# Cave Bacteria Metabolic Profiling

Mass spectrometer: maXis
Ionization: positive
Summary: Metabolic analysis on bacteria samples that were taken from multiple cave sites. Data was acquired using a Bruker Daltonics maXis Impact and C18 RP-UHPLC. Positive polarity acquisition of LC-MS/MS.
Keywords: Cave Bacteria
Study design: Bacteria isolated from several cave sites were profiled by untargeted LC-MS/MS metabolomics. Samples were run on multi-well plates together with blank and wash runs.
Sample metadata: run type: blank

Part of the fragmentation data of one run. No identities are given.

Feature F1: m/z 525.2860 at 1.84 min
86.0993;15 / 146.0555;15 / 167.1505;14 / 201.0891;14 / 204.9312;13 / 214.9194;23 / 224.9451;21 / 230.8930;20 / 232.9299;17 / 242.9378;14 / 249.1563;14 / 250.9027;15 / 250.9415;28 / 256.2267;18 / 280.9363;14 / 284.1674;14 / 306.9678;15 / 321.2135;14 / 391.9302;15 / 398.9107;14 / 400.7073;14 / 415.8733;14 / 423.7379;14 / 425.2122;14 / 427.7286;16 / 452.7928;15 / 479.9246;16 / 525.2877;100

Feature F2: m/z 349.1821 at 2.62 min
96.0857;10 / 116.9711;16 / 121.0456;13 / 130.0491;11 / 167.1219;12 / 172.0948;12 / 174.8963;19 / 217.9843;12 / 223.9144;12 / 224.0928;13 / 225.9774;14 / 231.1191;11 / 238.0728;11 / 241.0264;19 / 253.0952;11 / 257.0892;12 / 262.9194;13 / 263.1322;11 / 266.1590;16 / 271.0588;12 / 279.0565;11 / 280.0003;12 / 283.0773;11 / 285.0942;20 / 292.8711;11 / 306.8627;11 / 343.0804;11 / 349.1840;100

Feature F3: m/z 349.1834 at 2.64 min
98.0756;9 / 123.0175;10 / 123.0859;7 / 130.0854;12 / 141.0068;8 / 145.0216;9 / 154.0658;8 / 160.9912;8 / 172.0140;7 / 189.0657;7 / 194.0591;7 / 213.0556;7 / 220.9468;7 / 227.0335;7 / 259.0952;7 / 262.9968;7 / 270.1367;10 / 282.0130;7 / 285.0923;17 / 295.8587;8 / 307.1414;10 / 314.8851;8 / 325.1975;7 / 329.0816;7 / 331.2331;7 / 334.9226;7 / 346.9388;8 / 349.1819;100

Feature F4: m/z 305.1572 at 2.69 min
82.9592;9 / 87.0792;12 / 97.0743;11 / 99.9826;9 / 118.0897;9 / 118.9272;10 / 132.9579;11 / 136.9877;8 / 142.9395;8 / 149.0713;8 / 155.0668;10 / 155.1285;9 / 160.9359;8 / 161.8829;10 / 178.9858;9 / 183.9838;8 / 185.0802;12 / 186.0685;10 / 204.9285;9 / 211.0469;9 / 212.0531;9 / 220.9057;11 / 228.8705;9 / 245.1548;10 / 254.1592;8 / 255.1140;9 / 303.2004;11 / 305.1551;100

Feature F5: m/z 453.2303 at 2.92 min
100.0721;8 / 148.0682;8 / 150.1094;8 / 158.9249;8 / 172.0997;9 / 185.1018;8 / 188.1405;9 / 194.0815;7 / 226.0016;8 / 227.0128;7 / 234.8727;11 / 245.9679;8 / 254.0991;7 / 277.9455;8 / 279.8776;10 / 301.8659;8 / 310.0155;10 / 341.2381;9 / 346.3397;8 / 377.2574;10 / 383.0438;9 / 409.1724;10 / 435.2179;58 / 436.2251;23 / 436.2640;8 / 437.2180;8 / 451.2629;24 / 453.2303;100

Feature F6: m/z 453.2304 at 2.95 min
117.0679;8 / 131.0394;8 / 136.0840;8 / 171.0819;7 / 172.1009;12 / 175.0857;9 / 185.0313;7 / 190.0455;8 / 195.0295;7 / 211.1478;10 / 217.0316;7 / 222.0770;8 / 231.1282;7 / 251.0787;9 / 265.2227;8 / 276.9354;10 / 283.8252;11 / 292.0383;7 / 312.8988;9 / 341.2346;11 / 347.0734;7 / 361.0227;7 / 381.1007;9 / 409.1725;11 / 425.2525;9 / 435.2190;69 / 436.2233;16 / 453.2277;100

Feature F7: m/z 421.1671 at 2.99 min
98.9892;6 / 147.1060;6 / 155.9790;7 / 186.9018;7 / 189.9551;6 / 197.0864;8 / 245.0831;6 / 271.1080;6 / 277.9353;6 / 279.9518;6 / 294.0324;6 / 301.0821;6 / 301.1615;7 / 305.1557;9 / 313.1953;10 / 331.0741;6 / 331.2126;22 / 335.7090;6 / 337.1804;8 / 345.1566;7 / 347.9134;6 / 359.2536;6 / 362.1870;7 / 363.1632;66 / 364.1638;16 / 371.3347;6 / 375.2150;8 / 421.1687;100

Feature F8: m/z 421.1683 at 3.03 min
84.8912;3 / 93.0720;4 / 130.0835;4 / 136.0748;3 / 159.0650;3 / 160.9912;3 / 172.0974;5 / 191.9906;3 / 202.1059;5 / 207.0432;3 / 278.9237;4 / 279.2325;3 / 294.8748;3 / 301.0959;4 / 305.1604;4 / 313.2030;4 / 331.2170;4 / 339.3975;3 / 356.2044;3 / 357.2062;6 / 358.2237;4 / 363.1617;46 / 364.1641;14 / 365.1712;3 / 374.2323;3 / 375.1680;4 / 406.8819;3 / 421.1664;100

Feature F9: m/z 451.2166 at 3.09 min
116.9606;3 / 124.9989;3 / 141.0046;3 / 168.9491;3 / 172.0986;7 / 176.8580;3 / 183.1088;3 / 198.0703;3 / 210.1759;3 / 214.9199;3 / 221.0300;3 / 227.1268;3 / 252.1322;3 / 274.9217;3 / 277.9026;3 / 303.0311;3 / 303.1049;3 / 323.0402;4 / 331.1180;3 / 333.2156;4 / 348.3813;4 / 393.2105;28 / 393.8727;4 / 394.2085;6 / 410.8297;3 / 428.3209;3 / 435.2270;5 / 451.2144;100

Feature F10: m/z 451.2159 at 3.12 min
87.0459;3 / 127.0498;2 / 159.0153;3 / 172.0954;4 / 184.0812;2 / 195.0328;2 / 204.0457;3 / 209.1082;2 / 225.9751;3 / 254.1017;4 / 264.1722;2 / 285.0395;3 / 304.8229;2 / 323.1261;3 / 334.9417;2 / 335.0435;2 / 339.9149;2 / 359.4014;2 / 361.0689;2 / 362.1576;3 / 367.7474;2 / 385.7998;3 / 393.1254;4 / 393.2101;38 / 394.2135;7 / 427.0797;3 / 435.2249;2 / 451.2162;100

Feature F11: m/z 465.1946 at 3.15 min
81.9880;3 / 158.0916;3 / 159.0099;3 / 197.1341;3 / 217.1169;3 / 230.9322;3 / 275.1105;3 / 286.1613;3 / 300.3380;3 / 317.3632;4 / 319.1931;3 / 325.7791;3 / 340.0172;3 / 349.1806;9 / 363.0847;3 / 363.1552;5 / 366.8290;3 / 368.8038;3 / 407.0550;3 / 407.1877;67 / 407.2769;3 / 408.1908;8 / 409.1999;3 / 416.9076;3 / 423.7747;3 / 424.8884;3 / 426.4140;3 / 465.1949;100

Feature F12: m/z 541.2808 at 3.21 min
91.0561;10 / 99.0545;12 / 137.0900;10 / 172.0991;21 / 233.0727;19 / 236.1386;10 / 254.9425;11 / 267.7507;10 / 314.9030;10 / 319.0933;10 / 337.8481;11 / 345.0571;12 / 353.9909;10 / 379.6510;10 / 379.8485;10 / 394.7802;10 / 429.9552;12 / 440.5174;11 / 453.2042;19 / 455.9706;10 / 456.8412;10 / 467.0906;11 / 497.2371;17 / 519.5134;10 / 523.2712;49 / 524.2664;21 / 537.0296;11 / 541.2847;100

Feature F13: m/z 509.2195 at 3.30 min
119.0832;5 / 127.1100;5 / 257.1402;5 / 266.1526;4 / 276.2246;5 / 302.8644;5 / 333.0026;5 / 339.8151;4 / 339.9653;5 / 345.9658;4 / 353.0077;6 / 364.9272;6 / 368.3261;5 / 368.9788;4 / 376.8440;4 / 384.8847;5 / 393.2309;5 / 405.2676;5 / 407.2669;6 / 433.0228;7 / 439.8915;5 / 442.0872;6 / 451.2164;24 / 452.2068;7 / 452.2491;4 / 463.2019;5 / 466.7596;5 / 509.2191;100

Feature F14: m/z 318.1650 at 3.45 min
70.9703;73 / 87.0422;80 / 110.0990;79 / 124.1116;80 / 136.9390;100 / 139.0968;84 / 142.0309;82 / 147.1265;80 / 155.0645;80 / 157.0436;72 / 158.1191;95 / 159.0127;78 / 159.0929;78 / 163.0689;76 / 170.9627;77 / 171.9413;71 / 191.0254;72 / 197.0114;73 / 197.1007;83 / 211.1453;89 / 242.1144;83 / 252.0920;73 / 262.8491;80 / 263.1102;78 / 271.9485;83 / 287.1556;74 / 289.0572;93 / 297.1292;79

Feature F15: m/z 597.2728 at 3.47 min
87.0476;5 / 128.8303;5 / 140.0689;5 / 158.0839;5 / 172.1010;5 / 229.0418;7 / 244.0946;5 / 279.1862;5 / 325.0149;5 / 328.0934;5 / 341.0109;8 / 343.1912;5 / 352.1494;5 / 393.9117;5 / 402.9861;7 / 421.4409;6 / 427.9173;5 / 433.9708;5 / 442.9363;5 / 446.2265;5 / 472.5712;5 / 481.2587;9 / 494.4331;6 / 512.9150;5 / 536.1869;5 / 539.2670;14 / 540.2778;5 / 597.2724;100

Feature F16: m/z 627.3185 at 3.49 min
158.0564;2 / 172.0994;3 / 214.9313;2 / 217.1196;2 / 230.1111;2 / 239.0955;2 / 271.0656;2 / 284.9014;2 / 326.9746;2 / 379.4341;2 / 383.0865;2 / 421.8940;2 / 424.4456;2 / 438.4172;2 / 441.9494;3 / 445.4518;2 / 447.9204;2 / 448.9559;2 / 476.4207;2 / 482.3790;2 / 513.2618;2 / 518.6711;2 / 537.0020;2 / 569.3190;10 / 570.3188;4 / 624.0275;2 / 624.9507;2 / 627.3195;100

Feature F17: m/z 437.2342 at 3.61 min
114.0593;9 / 129.1057;9 / 140.9855;9 / 159.0129;11 / 170.0037;13 / 173.0899;13 / 199.0112;9 / 215.0217;9 / 228.0952;8 / 234.0478;10 / 275.0137;9 / 277.1738;8 / 279.0169;12 / 292.1506;9 / 295.1926;9 / 297.1494;12 / 299.0507;8 / 305.0237;13 / 314.2120;10 / 319.9070;10 / 325.1332;9 / 327.8810;10 / 337.2094;8 / 343.8138;9 / 345.0386;9 / 353.8750;10 / 364.0623;10 / 437.2338;100

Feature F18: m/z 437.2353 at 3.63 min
97.9890;8 / 115.0074;9 / 136.0655;8 / 137.0178;10 / 147.1117;8 / 152.0639;9 / 158.0816;9 / 172.1042;10 / 178.1050;9 / 197.1254;20 / 199.1092;8 / 200.9675;8 / 207.0003;9 / 240.0830;16 / 281.8795;8 / 305.9685;9 / 313.2284;8 / 323.2290;9 / 325.1330;8 / 332.2831;9 / 342.8817;11 / 351.0906;10 / 373.7979;8 / 385.1627;8 / 388.3017;8 / 391.9689;9 / 415.1594;9 / 437.2369;100

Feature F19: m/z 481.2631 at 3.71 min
86.0600;10 / 105.0317;9 / 116.0699;9 / 130.0899;8 / 152.0516;8 / 156.9735;8 / 172.0994;18 / 200.1230;8 / 208.9007;8 / 209.0530;8 / 230.1274;8 / 234.9120;8 / 285.0723;9 / 293.1490;8 / 311.2062;10 / 321.9854;10 / 328.9254;9 / 334.9735;9 / 346.8129;9 / 366.6760;9 / 375.1518;9 / 390.2862;8 / 396.2583;8 / 398.2155;9 / 403.1374;9 / 418.0725;8 / 429.7816;11 / 481.2621;100

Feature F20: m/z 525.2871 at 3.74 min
82.0581;8 / 86.0987;11 / 105.0724;13 / 113.0615;11 / 119.0506;11 / 122.0955;8 / 192.1007;9 / 202.0341;10 / 209.9940;8 / 223.9471;10 / 245.1452;8 / 251.0565;9 / 254.9264;11 / 260.9442;8 / 263.0736;8 / 264.9993;8 / 266.1071;9 / 324.2303;10 / 340.2292;9 / 341.0731;10 / 348.0653;9 / 359.9697;9 / 415.8887;11 / 449.2251;9 / 449.4021;10 / 470.9130;9 / 491.9695;8 / 525.2880;100

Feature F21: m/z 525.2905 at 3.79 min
84.0436;11 / 84.0819;11 / 102.0544;9 / 104.0522;13 / 110.0697;11 / 136.0749;9 / 156.0710;14 / 167.1452;11 / 178.0680;9 / 233.0666;12 / 245.0708;9 / 279.2793;10 / 295.1120;11 / 319.9284;9 / 331.2128;9 / 334.9885;9 / 357.0720;9 / 358.9186;10 / 366.2275;9 / 393.9276;10 / 418.1868;10 / 423.0136;9 / 438.1760;13 / 443.8921;10 / 454.8805;10 / 460.9164;10 / 517.2462;9 / 525.2907;100

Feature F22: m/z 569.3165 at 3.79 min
86.0970;11 / 110.0703;20 / 112.1272;10 / 172.0914;10 / 210.9199;11 / 211.1435;10 / 277.0150;10 / 282.1001;11 / 290.1292;11 / 316.8179;12 / 318.7420;10 / 320.9497;11 / 325.3771;14 / 331.2176;10 / 344.0646;14 / 346.0142;10 / 353.1799;10 / 367.3962;10 / 384.6834;12 / 410.9502;10 / 412.8504;11 / 414.3745;10 / 442.4556;11 / 445.1188;10 / 450.9125;11 / 473.9552;11 / 494.9126;10 / 569.3131;100

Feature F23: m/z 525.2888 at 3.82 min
87.0448;11 / 105.0378;12 / 110.0947;10 / 115.0848;9 / 136.0632;8 / 156.9786;10 / 176.1051;8 / 183.0402;9 / 225.0223;9 / 250.1786;9 / 286.8910;9 / 295.0865;8 / 305.0320;9 / 306.9081;8 / 317.2039;9 / 331.2139;9 / 332.2216;9 / 336.9103;9 / 341.7122;9 / 349.4017;11 / 350.8933;11 / 352.9069;10 / 423.8190;11 / 433.2462;8 / 440.8635;8 / 447.8360;11 / 484.3015;9 / 525.2878;100

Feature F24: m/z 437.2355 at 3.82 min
94.0642;11 / 105.0358;11 / 136.0817;10 / 155.0494;10 / 158.1288;9 / 185.9762;9 / 204.0565;10 / 207.0976;9 / 212.0789;8 / 227.0706;9 / 238.0177;10 / 238.0410;9 / 240.1323;9 / 248.0639;9 / 249.0135;12 / 287.9053;9 / 295.2015;9 / 302.1212;9 / 302.1799;10 / 325.2585;9 / 335.2101;11 / 336.9082;9 / 343.0143;10 / 345.1418;10 / 372.6996;12 / 375.8214;9 / 398.1878;9 / 437.2337;100

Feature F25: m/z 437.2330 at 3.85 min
86.0950;9 / 116.0698;10 / 125.0786;10 / 144.0989;10 / 156.8862;13 / 173.1001;10 / 176.0258;9 / 189.0710;9 / 198.0193;9 / 210.9339;10 / 212.1453;10 / 212.9480;12 / 244.1656;9 / 258.9601;10 / 263.8709;11 / 295.0554;9 / 303.0579;12 / 304.3500;12 / 322.0717;14 / 339.2090;10 / 369.8595;10 / 378.0253;9 / 387.2835;9 / 399.8272;10 / 404.2194;10 / 412.9707;11 / 435.2205;13 / 437.2346;100

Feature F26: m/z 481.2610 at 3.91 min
89.0583;11 / 97.0585;10 / 115.0848;22 / 129.1040;19 / 165.0188;10 / 170.9494;11 / 207.0632;10 / 211.1536;11 / 232.0933;10 / 239.1537;12 / 254.0924;11 / 266.1364;13 / 279.0133;11 / 301.1269;10 / 310.8242;11 / 319.0327;10 / 352.9816;12 / 359.3628;10 / 368.6696;10 / 369.0399;11 / 374.9745;11 / 393.9233;10 / 401.1165;11 / 422.2122;10 / 429.8683;11 / 443.1494;10 / 447.7434;10 / 481.2618;100

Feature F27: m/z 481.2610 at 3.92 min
84.0475;12 / 87.0438;8 / 103.0608;9 / 105.0351;8 / 110.0717;13 / 118.1047;8 / 124.1135;8 / 127.0516;7 / 135.1164;8 / 141.1459;9 / 150.0605;9 / 153.0509;8 / 172.0977;11 / 186.1133;8 / 194.1283;8 / 220.0376;7 / 220.1349;8 / 224.9447;9 / 242.9868;8 / 262.1367;7 / 290.1118;7 / 295.9133;8 / 318.9297;9 / 377.3882;8 / 390.8872;8 / 412.9144;8 / 446.3352;8 / 481.2631;100

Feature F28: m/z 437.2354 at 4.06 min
97.9892;9 / 128.9546;11 / 134.0720;15 / 156.0835;10 / 157.0735;11 / 172.1018;20 / 185.8085;13 / 186.9999;10 / 199.1432;13 / 224.1231;10 / 234.0298;11 / 240.0791;9 / 247.0854;9 / 256.0676;10 / 268.1935;12 / 279.2198;10 / 286.9622;10 / 320.8752;11 / 330.1457;9 / 333.8800;11 / 337.1971;10 / 339.8853;10 / 342.1907;10 / 360.6949;10 / 366.8100;12 / 391.9499;12 / 424.4174;10 / 437.2347;100

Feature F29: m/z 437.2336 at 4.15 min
84.9957;9 / 105.0350;11 / 110.0697;11 / 127.0832;11 / 130.0833;10 / 155.0864;9 / 160.9914;9 / 171.0197;12 / 172.0958;13 / 196.9025;10 / 209.0303;10 / 210.0778;10 / 221.9676;10 / 229.1082;12 / 232.0814;10 / 246.9884;11 / 271.0900;12 / 282.0803;14 / 285.0894;10 / 295.1005;10 / 313.2052;12 / 331.2552;11 / 332.6750;10 / 340.2113;10 / 347.1873;15 / 352.6534;10 / 361.9037;10 / 437.2395;100

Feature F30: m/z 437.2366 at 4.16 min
97.9970;10 / 116.0679;11 / 116.9648;10 / 120.0891;10 / 172.0924;10 / 175.8996;11 / 202.0852;10 / 225.0971;10 / 241.1285;10 / 243.9674;12 / 245.9398;9 / 259.9129;10 / 261.9987;10 / 270.7418;11 / 273.1478;10 / 291.0950;10 / 302.9893;10 / 308.2296;11 / 323.6655;13 / 336.3542;14 / 344.0646;11 / 352.6720;11 / 353.9723;10 / 354.2379;12 / 355.9797;10 / 413.9093;10 / 422.9319;10 / 437.2353;100

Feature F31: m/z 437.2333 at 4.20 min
98.9774;9 / 110.0701;9 / 120.0461;9 / 135.0842;10 / 158.0801;14 / 159.0877;9 / 172.0935;13 / 221.0178;9 / 233.0634;10 / 236.0316;8 / 267.0582;9 / 271.0776;8 / 272.9145;8 / 283.9961;9 / 285.0926;10 / 320.0634;9 / 331.8776;9 / 334.9482;8 / 341.2238;11 / 343.4010;11 / 344.2709;15 / 345.7441;8 / 350.2235;12 / 353.1386;9 / 367.1560;9 / 386.4279;9 / 414.1153;10 / 437.2375;100

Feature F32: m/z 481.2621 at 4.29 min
86.1080;12 / 95.0480;11 / 110.0738;11 / 130.0832;12 / 134.0856;12 / 155.1236;10 / 159.0074;10 / 171.0845;10 / 172.0939;15 / 189.0193;10 / 231.1010;11 / 258.1517;10 / 296.2555;12 / 299.1296;11 / 306.0276;10 / 324.2018;10 / 334.3881;11 / 347.8392;10 / 348.1692;10 / 349.3869;11 / 350.0114;13 / 356.8087;10 / 357.1880;10 / 390.9306;11 / 395.1789;10 / 418.2596;11 / 420.9715;10 / 481.2627;100

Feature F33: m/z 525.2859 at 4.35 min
129.1035;14 / 142.9443;9 / 161.9942;8 / 179.0695;7 / 185.0922;7 / 199.8758;9 / 206.0122;7 / 237.1416;7 / 246.0271;7 / 281.9999;8 / 294.0530;8 / 308.0446;8 / 313.2016;7 / 334.0773;7 / 336.1428;10 / 400.8821;8 / 406.8463;8 / 407.8532;8 / 411.4984;8 / 419.0206;9 / 427.1530;7 / 434.4639;8 / 441.0226;7 / 443.8616;7 / 448.1267;7 / 522.3764;7 / 522.8218;8 / 525.2873;100

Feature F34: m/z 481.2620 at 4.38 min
100.9909;9 / 125.0900;8 / 135.0773;9 / 165.1237;8 / 196.1111;10 / 200.1036;8 / 243.1608;9 / 245.1113;9 / 255.1299;9 / 256.0038;9 / 264.1978;10 / 270.0358;9 / 307.3683;9 / 322.9078;10 / 335.4143;8 / 348.0547;9 / 360.3323;10 / 360.9930;8 / 366.8974;9 / 377.1224;8 / 380.8761;8 / 395.9622;9 / 399.0257;8 / 408.3794;10 / 417.1551;9 / 430.7760;8 / 454.1856;8 / 481.2630;100

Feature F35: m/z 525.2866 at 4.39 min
87.0588;15 / 118.0617;13 / 130.9963;14 / 147.0372;11 / 156.9762;12 / 173.1031;20 / 181.0647;11 / 206.1492;12 / 229.1052;10 / 235.0708;16 / 241.9936;12 / 297.0090;10 / 297.0981;11 / 303.9624;13 / 312.8746;10 / 324.6676;10 / 327.8596;10 / 333.0340;11 / 337.0509;12 / 342.0985;11 / 348.9713;10 / 361.0821;11 / 368.9525;13 / 477.2196;12 / 478.9799;11 / 512.5462;11 / 516.5503;10 / 525.2879;100

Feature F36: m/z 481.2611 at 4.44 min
77.0378;11 / 141.1058;8 / 162.0219;9 / 173.0950;8 / 193.1270;9 / 197.0528;8 / 209.1019;9 / 254.0068;11 / 254.1092;9 / 254.1399;9 / 279.0531;8 / 298.9816;9 / 299.1054;10 / 307.9849;8 / 313.2025;11 / 331.2041;8 / 339.2216;8 / 344.1121;9 / 358.1578;8 / 358.9106;8 / 385.2172;8 / 387.7769;8 / 401.3832;9 / 412.1635;8 / 423.2134;9 / 442.2626;8 / 473.3402;8 / 481.2624;100

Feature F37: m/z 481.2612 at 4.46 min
87.0462;12 / 110.0719;7 / 112.9032;9 / 121.1049;7 / 145.9617;7 / 172.0957;9 / 184.9845;9 / 218.0639;8 / 220.8792;7 / 233.0364;7 / 240.0875;8 / 247.0947;8 / 250.9435;7 / 268.9557;7 / 275.0699;8 / 293.9543;8 / 303.0033;7 / 310.1557;8 / 335.0359;7 / 364.9810;7 / 393.8450;8 / 394.9543;7 / 398.9146;8 / 405.1602;9 / 410.1892;8 / 415.0021;8 / 455.5042;8 / 481.2629;100

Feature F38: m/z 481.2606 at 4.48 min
114.9697;8 / 118.9965;8 / 145.0193;10 / 157.0583;12 / 172.0531;8 / 172.0968;13 / 186.9018;8 / 212.0760;10 / 239.0862;8 / 243.0707;9 / 256.0354;8 / 279.0931;8 / 280.0304;10 / 292.3203;8 / 295.9613;8 / 300.7718;8 / 301.1649;8 / 302.0961;8 / 306.0172;8 / 327.1901;8 / 328.9724;8 / 347.0685;8 / 369.2232;8 / 387.0846;9 / 402.4713;8 / 441.2867;8 / 451.2161;8 / 481.2616;100

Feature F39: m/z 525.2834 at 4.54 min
78.0197;8 / 115.0912;9 / 119.0485;9 / 120.0788;8 / 130.0537;8 / 152.0591;7 / 235.1224;9 / 244.1597;8 / 257.0820;8 / 283.9692;8 / 290.0511;8 / 293.9676;8 / 295.9510;9 / 324.1195;8 / 335.3084;9 / 341.2237;10 / 344.1454;7 / 371.9401;8 / 373.7287;7 / 398.2095;8 / 399.0451;8 / 404.1440;8 / 429.1433;9 / 432.3199;8 / 438.9040;8 / 456.8749;7 / 497.9531;8 / 525.2855;100

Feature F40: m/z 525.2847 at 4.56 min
56.8920;7 / 110.0758;9 / 155.0666;8 / 156.9760;8 / 172.1000;8 / 186.1117;10 / 211.1015;7 / 213.0207;8 / 213.1483;7 / 268.9258;7 / 282.1331;8 / 290.1288;7 / 311.1711;8 / 312.9796;8 / 319.2954;7 / 327.0245;8 / 338.0583;7 / 346.0876;8 / 379.8907;7 / 386.0078;11 / 392.9886;9 / 401.4269;7 / 448.2186;8 / 455.1936;7 / 469.0598;8 / 471.1371;7 / 512.4373;8 / 525.2860;100

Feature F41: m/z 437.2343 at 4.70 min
98.9872;11 / 119.0832;14 / 122.0604;11 / 129.1011;11 / 136.0586;11 / 169.0626;13 / 170.9260;12 / 172.0977;12 / 174.2241;12 / 186.9181;12 / 216.9145;15 / 225.0850;13 / 233.0634;13 / 247.9826;11 / 251.9046;11 / 254.9221;12 / 273.1213;13 / 302.8991;12 / 308.0130;11 / 310.2428;11 / 325.0758;14 / 331.2193;13 / 354.2040;13 / 373.0451;14 / 383.6740;12 / 421.1592;11 / 428.8799;11 / 437.2356;100

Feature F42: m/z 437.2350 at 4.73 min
86.0969;11 / 131.9785;9 / 172.1035;15 / 175.1146;9 / 189.0943;11 / 194.0867;9 / 198.1062;9 / 199.0502;9 / 211.0726;10 / 233.9320;10 / 236.9057;9 / 238.8709;10 / 250.0056;10 / 252.1727;10 / 265.1319;9 / 269.0139;9 / 270.9973;9 / 292.9935;10 / 299.7555;9 / 305.0616;9 / 313.0640;10 / 332.9886;12 / 345.0936;11 / 359.2534;16 / 363.1219;11 / 375.8528;9 / 405.8720;9 / 437.2355;100

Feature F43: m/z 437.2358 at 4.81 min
98.9774;6 / 109.0751;7 / 111.0814;6 / 114.9228;8 / 130.0915;7 / 136.0841;6 / 152.1131;6 / 158.0814;12 / 159.0175;7 / 164.9372;7 / 172.0663;6 / 172.0975;10 / 226.1091;7 / 238.0822;6 / 246.0519;7 / 256.2773;7 / 258.9861;11 / 269.1544;7 / 269.9115;6 / 289.0230;6 / 301.1340;6 / 301.8174;6 / 306.8560;7 / 309.1410;6 / 350.3166;7 / 379.6548;6 / 391.0173;6 / 437.2338;100

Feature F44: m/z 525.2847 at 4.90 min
102.0584;9 / 104.0541;9 / 144.9188;7 / 153.0633;7 / 158.0810;7 / 159.0901;13 / 167.0526;9 / 172.1001;7 / 180.9736;7 / 186.1199;7 / 188.1021;7 / 205.0573;8 / 230.9017;8 / 260.0940;7 / 272.1072;7 / 276.9454;8 / 300.9269;7 / 302.2353;7 / 315.0616;7 / 333.1716;7 / 333.9921;8 / 348.0386;8 / 397.0622;7 / 434.3310;7 / 470.2620;9 / 479.1491;7 / 512.7483;8 / 525.2894;100

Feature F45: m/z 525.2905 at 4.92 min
129.1025;11 / 136.0771;12 / 136.9317;9 / 153.1198;10 / 170.0772;10 / 179.0108;10 / 186.1136;19 / 199.0727;10 / 212.0847;9 / 215.0244;11 / 229.9843;11 / 267.1621;10 / 271.0490;15 / 276.9685;10 / 281.1066;13 / 296.0468;10 / 318.8730;11 / 326.8414;11 / 342.0871;12 / 356.1744;10 / 358.1881;10 / 364.0658;10 / 406.1325;11 / 436.9071;10 / 460.1609;10 / 513.8110;10 / 523.2966;10 / 525.2852;100

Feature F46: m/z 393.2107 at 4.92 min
118.8404;12 / 125.1143;13 / 134.0626;12 / 135.1211;15 / 154.9454;13 / 164.0092;11 / 172.9512;15 / 177.0534;12 / 179.0799;12 / 185.0665;12 / 188.0312;11 / 189.9085;13 / 213.9153;14 / 229.9662;11 / 258.1198;12 / 273.0654;12 / 285.0907;13 / 303.1171;13 / 309.1582;18 / 310.1552;12 / 321.3697;12 / 329.0733;13 / 329.1761;11 / 338.0366;20 / 365.1058;12 / 376.1845;11 / 389.0994;11 / 393.2064;100

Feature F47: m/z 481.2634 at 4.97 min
110.0742;10 / 114.0702;9 / 130.1085;14 / 131.0080;9 / 142.1424;10 / 144.1020;10 / 155.0820;9 / 156.1057;9 / 172.0953;12 / 204.0203;11 / 227.0553;11 / 243.0497;10 / 245.0651;11 / 267.1175;14 / 269.9220;9 / 287.1142;12 / 289.6865;9 / 296.1059;10 / 305.1425;10 / 320.1888;10 / 348.0108;9 / 362.4152;9 / 382.2553;10 / 397.0990;9 / 397.1545;10 / 435.2276;9 / 463.4173;9 / 481.2619;100

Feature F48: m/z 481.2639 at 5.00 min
87.0979;8 / 102.0537;10 / 142.0571;7 / 159.0755;8 / 159.9693;8 / 172.1019;15 / 179.0804;7 / 179.0990;7 / 183.9653;9 / 193.0751;8 / 196.9028;7 / 222.9820;8 / 224.9514;7 / 228.1047;7 / 231.0533;7 / 255.1335;8 / 257.0549;11 / 258.9963;8 / 264.9515;7 / 277.1281;7 / 313.2022;9 / 315.8532;9 / 345.3607;9 / 379.9307;7 / 380.0276;8 / 381.9093;7 / 425.0652;12 / 481.2634;100

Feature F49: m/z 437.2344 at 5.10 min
98.0362;12 / 105.0317;12 / 110.0717;9 / 129.1033;10 / 173.1002;9 / 177.0560;9 / 203.1318;9 / 243.1140;10 / 245.0892;10 / 255.9812;11 / 273.0161;9 / 278.9635;10 / 280.9890;9 / 283.0822;9 / 297.0942;11 / 325.0290;10 / 328.0283;9 / 331.2367;9 / 340.1616;9 / 345.2217;10 / 349.1196;9 / 350.8894;9 / 360.0149;9 / 374.0322;9 / 380.0590;11 / 381.2635;9 / 411.1875;9 / 437.2377;100

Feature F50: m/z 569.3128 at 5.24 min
86.0949;12 / 110.0739;15 / 172.0923;16 / 174.1005;12 / 175.1670;13 / 183.1216;12 / 233.9044;11 / 240.1320;12 / 251.1098;12 / 295.0827;11 / 306.0759;12 / 312.0059;12 / 316.8985;11 / 359.0873;14 / 362.8337;13 / 371.9396;13 / 392.0038;14 / 396.4004;14 / 400.3003;11 / 407.4911;13 / 410.9573;15 / 424.4898;11 / 431.0254;11 / 444.8117;12 / 451.2618;15 / 504.7845;16 / 518.8149;11 / 569.3155;100

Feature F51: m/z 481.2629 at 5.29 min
93.0509;11 / 95.0887;12 / 156.8839;9 / 175.0436;9 / 176.8868;8 / 181.9992;8 / 185.0264;8 / 212.0905;8 / 232.9268;9 / 247.9919;9 / 264.9896;8 / 291.1083;8 / 299.1021;8 / 300.9683;8 / 319.0754;12 / 323.2267;9 / 331.8087;10 / 343.1762;10 / 357.1768;8 / 365.9989;8 / 380.6972;8 / 390.0507;8 / 397.4345;8 / 417.6744;8 / 459.2786;10 / 461.7698;8 / 479.2300;10 / 481.2603;100
